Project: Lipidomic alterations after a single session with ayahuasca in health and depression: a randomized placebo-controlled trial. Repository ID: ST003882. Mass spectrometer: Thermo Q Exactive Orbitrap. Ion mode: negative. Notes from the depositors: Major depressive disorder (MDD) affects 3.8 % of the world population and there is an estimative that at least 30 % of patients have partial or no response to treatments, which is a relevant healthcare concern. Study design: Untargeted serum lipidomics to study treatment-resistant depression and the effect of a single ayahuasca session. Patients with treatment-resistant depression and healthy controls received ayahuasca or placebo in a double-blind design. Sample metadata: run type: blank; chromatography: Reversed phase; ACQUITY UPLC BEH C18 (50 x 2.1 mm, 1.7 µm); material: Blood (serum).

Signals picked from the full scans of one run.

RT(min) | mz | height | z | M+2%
9.37 | 495.3174 | 1.3e5 | - | -
9.37 | 946.5772 | 1.2e5 | - | -
9.37 | 134.8651 | 1.2e5 | - | -
9.39 | 217.0903 | 1.7e5 | - | -
9.39 | 178.0954 | 1.6e5 | - | -
9.40 | 217.0877 | 2.0e5 | - | -
9.40 | 159.1025 | 1.7e5 | - | -
9.40 | 239.0956 | 1.6e5 | - | -
9.40 | 245.1030 | 1.5e5 | - | -
9.41 | 341.1961 | 1.2e5 | - | -
9.41 | 351.2207 | 1.2e5 | - | -
9.41 | 361.2234 | 1.0e5 | - | -
9.42 | 203.0297 | 2.6e5 | - | -
9.42 | 146.0247 | 2.3e5 | - | -
9.42 | 174.9924 | 1.9e5 | - | -
9.42 | 492.2465 | 1.7e5 | - | -
9.42 | 681.3013 | 1.7e5 | - | -
9.42 | 633.3258 | 1.7e5 | - | -
9.42 | 614.9842 | 1.6e5 | - | -
9.42 | 743.2950 | 1.5e5 | - | -
9.42 | 282.2521 | 1.3e5 | - | -
9.42 | 209.0671 | 1.3e5 | - | -
9.43 | 317.1604 | 3.2e5 | - | -
9.43 | 300.0806 | 2.6e5 | - | -
9.43 | 519.3491 | 1.8e5 | - | -
9.43 | 379.2517 | 1.8e5 | - | -
9.43 | 285.2708 | 1.7e5 | - | -
9.43 | 357.1917 | 1.7e5 | - | -
9.43 | 283.1915 | 1.6e5 | - | -
9.43 | 168.0196 | 1.6e5 | - | -
9.43 | 508.4811 | 1.5e5 | - | -
9.43 | 347.1712 | 1.4e5 | - | -
9.43 | 255.1238 | 1.4e5 | - | -
9.43 | 287.9114 | 1.4e5 | - | -
9.43 | 122.0328 | 1.4e5 | - | -
9.43 | 486.3101 | 1.2e5 | - | -
9.44 | 465.0404 | 2.4e5 | - | -
9.44 | 563.2826 | 1.9e5 | - | -
9.44 | 227.1290 | 1.7e5 | - | -
9.44 | 363.0428 | 1.6e5 | - | -
9.44 | 345.1917 | 1.5e5 | - | -
9.44 | 412.9507 | 1.5e5 | - | -
9.44 | 669.2568 | 1.2e5 | - | -
9.46 | 479.3742 | 1.7e5 | - | -
9.46 | 173.1182 | 1.6e5 | - | -
9.46 | 694.2482 | 1.6e5 | - | -
9.46 | 301.1293 | 1.4e5 | - | -
9.46 | 140.9733 | 1.4e5 | - | -
9.46 | 173.0454 | 1.3e5 | - | -
9.46 | 168.0302 | 1.1e5 | - | -
9.46 | 128.0046 | 1.1e5 | - | -
9.47 | 449.0985 | 1.8e5 | - | -
9.47 | 354.0138 | 1.6e5 | - | -
9.47 | 186.1136 | 1.4e5 | - | -
9.47 | 204.0263 | 1.4e5 | - | -
9.47 | 187.1339 | 1.3e5 | - | -
9.47 | 196.9943 | 1.2e5 | - | -
9.47 | 364.8887 | 1.1e5 | - | -
9.48 | 390.9142 | 1.7e5 | - | -
9.48 | 125.0971 | 1.5e5 | - | -
9.48 | 325.2387 | 1.3e5 | - | -
9.48 | 131.0712 | 1.3e5 | - | -
9.48 | 303.1451 | 1.2e5 | - | -
9.48 | 199.0527 | 1.2e5 | - | -
9.49 | 471.2894 | 2.1e5 | - | -
9.49 | 417.3225 | 1.5e5 | - | -
9.49 | 155.1077 | 1.5e5 | - | -
9.50 | 547.2958 | 1.8e5 | - | -
9.50 | 377.0039 | 1.4e5 | - | -
9.50 | 141.0920 | 1.2e5 | - | -
9.52 | 285.2709 | 1.7e5 | - | -
9.52 | 182.9885 | 1.6e5 | - | -
9.52 | 375.1660 | 1.5e5 | - | -
9.53 | 264.9461 | 1.9e5 | - | -
9.53 | 173.0819 | 1.7e5 | - | -
9.53 | 327.1450 | 1.5e5 | - | -
9.53 | 526.3305 | 1.3e5 | - | -
9.54 | 301.1657 | 1.3e5 | - | -
9.55 | 241.1446 | 2.1e5 | - | -
9.55 | 171.0662 | 1.6e5 | - | -
9.55 | 255.1238 | 1.5e5 | - | -
9.55 | 642.5420 | 1.2e5 | - | -
9.56 | 217.0134 | 4.1e5 | - | -
9.56 | 234.9758 | 1.4e5 | - | -
9.58 | 294.1792 | 1.6e5 | - | -
9.58 | 343.1759 | 1.5e5 | - | -
9.58 | 327.2539 | 1.5e5 | - | -
9.58 | 489.2683 | 1.1e5 | - | -
9.58 | 494.8988 | 9.3e4 | - | -
9.59 | 407.2820 | 2.8e5 | - | -
9.59 | 892.6064 | 2.6e5 | - | -
9.59 | 396.9830 | 2.1e5 | - | -
9.59 | 698.3287 | 2.1e5 | - | -
9.59 | 278.0006 | 2.1e5 | - | -
9.59 | 241.1808 | 1.9e5 | - | -
9.59 | 457.9987 | 1.9e5 | - | -
9.59 | 378.9849 | 1.7e5 | - | -
9.59 | 692.3385 | 1.6e5 | - | -
9.59 | 412.9502 | 1.5e5 | - | -
9.59 | 239.0957 | 1.4e5 | - | -
9.59 | 525.3094 | 1.4e5 | - | -
9.59 | 289.1293 | 1.3e5 | - | -
9.59 | 482.2975 | 1.3e5 | - | -
9.60 | 871.6258 | 1.7e5 | - | -
9.60 | 299.1865 | 1.5e5 | - | -
9.60 | 741.3345 | 1.3e5 | - | -
9.60 | 187.1339 | 1.0e5 | - | -
9.61 | 437.2760 | 1.8e5 | - | -
9.61 | 200.9450 | 1.7e5 | - | -
9.61 | 147.9629 | 1.7e5 | - | -
9.61 | 275.0263 | 1.7e5 | - | -
9.61 | 169.0169 | 1.7e5 | - | -
9.61 | 221.9993 | 1.5e5 | - | -
9.61 | 245.1030 | 1.4e5 | - | -
9.61 | 459.2605 | 1.4e5 | - | -
9.62 | 141.0225 | 3.8e5 | - | -
9.62 | 156.0050 | 1.8e5 | - | -
9.62 | 568.3530 | 1.3e5 | - | -
9.63 | 870.6224 | 3.7e5 | - | -
9.63 | 853.5889 | 2.6e5 | 1 | -
9.63 | 816.5751 | 1.7e5 | - | -
9.63 | 803.2611 | 1.5e5 | - | -
9.63 | 659.5497 | 1.4e5 | - | -
9.63 | 229.1443 | 1.4e5 | - | -
9.63 | 558.3023 | 1.3e5 | - | -
9.63 | 461.2399 | 1.3e5 | - | -
9.63 | 267.2330 | 1.3e5 | - | -
9.63 | 393.1703 | 1.1e5 | - | -
9.63 | 325.2386 | 1.1e5 | - | -
9.65 | 301.0106 | 1.6e5 | - | -
9.65 | 490.8730 | 1.1e5 | - | -
9.65 | 227.0926 | 1.0e5 | - | -
9.65 | 282.2520 | 9.6e4 | - | -
9.66 | 331.1397 | 2.3e5 | - | -
9.66 | 512.3278 | 1.9e5 | - | -
9.66 | 216.0043 | 1.6e5 | - | -
9.66 | 178.9630 | 1.6e5 | - | -
9.66 | 471.2917 | 1.6e5 | - | -
9.66 | 341.1959 | 1.5e5 | - | -
9.66 | 417.3406 | 1.3e5 | - | -
9.66 | 196.9943 | 1.3e5 | - | -
9.67 | 216.9887 | 2.0e5 | - | -
9.67 | 289.1292 | 1.4e5 | - | -
9.67 | 213.0771 | 1.0e5 | - | -
9.67 | 117.0558 | 9.9e4 | - | -
9.67 | 172.1060 | 9.3e4 | - | -
9.69 | 302.9988 | 2.2e5 | - | -
9.69 | 248.0799 | 1.5e5 | - | -
9.69 | 225.1133 | 1.5e5 | - | -
9.69 | 391.3056 | 1.4e5 | - | -
9.71 | 245.9969 | 1.4e5 | - | -
9.71 | 257.2123 | 1.2e5 | - | -
9.71 | 448.9964 | 9.9e4 | - | -
9.72 | 216.9943 | 3.7e5 | - | -
9.72 | 162.0196 | 1.5e5 | - | -
9.72 | 532.9812 | 1.4e5 | - | -
9.72 | 186.1136 | 1.2e5 | - | -
9.72 | 619.3252 | 1.1e5 | - | -
9.73 | 363.0426 | 1.3e5 | - | -
9.73 | 183.0047 | 1.3e5 | - | -
9.73 | 314.9155 | 1.2e5 | - | -
9.74 | 449.0981 | 1.5e5 | - | -
9.74 | 141.0247 | 1.4e5 | - | -
9.74 | 743.2947 | 1.2e5 | - | -
9.74 | 231.0873 | 1.1e5 | - | -
9.74 | 189.9795 | 1.1e5 | - | -
9.74 | 315.1811 | 1.0e5 | - | -
9.75 | 313.9310 | 3.6e5 | - | -
9.75 | 558.3015 | 1.7e5 | - | -
9.75 | 173.0041 | 1.2e5 | - | -
9.75 | 347.1709 | 1.2e5 | - | -
9.77 | 437.0253 | 2.1e5 | - | -
9.77 | 221.0666 | 1.9e5 | - | -
9.77 | 614.9850 | 1.5e5 | - | -
9.77 | 155.1077 | 1.5e5 | - | -
9.77 | 209.0672 | 1.4e5 | - | -
9.77 | 311.2231 | 1.3e5 | - | -
9.77 | 359.2076 | 1.2e5 | - | -
9.78 | 148.9701 | 2.0e5 | - | -
9.78 | 355.9776 | 1.4e5 | - | -
9.78 | 593.3181 | 1.3e5 | - | -
9.78 | 803.2629 | 1.2e5 | - | -
9.78 | 178.0954 | 1.2e5 | - | -
9.78 | 315.9272 | 1.2e5 | - | -
9.78 | 301.1656 | 1.1e5 | - | -
9.79 | 168.0197 | 1.9e5 | - | -
9.79 | 158.9888 | 1.7e5 | - | -
9.79 | 392.9055 | 1.4e5 | - | -
9.79 | 112.0016 | 1.3e5 | - | -
9.79 | 428.9150 | 1.1e5 | - | -
9.79 | 387.1662 | 1.0e5 | - | -
9.80 | 467.2861 | 2.3e5 | - | -
9.80 | 333.1554 | 1.3e5 | - | -
9.80 | 666.3183 | 1.2e5 | - | -
9.81 | 141.0112 | 3.1e5 | - | -
9.81 | 441.0180 | 2.0e5 | - | -
9.81 | 204.0263 | 1.6e5 | - | -
9.81 | 187.1339 | 1.4e5 | - | -
9.81 | 293.8913 | 1.2e5 | - | -
9.83 | 127.9965 | 1.7e5 | - | -
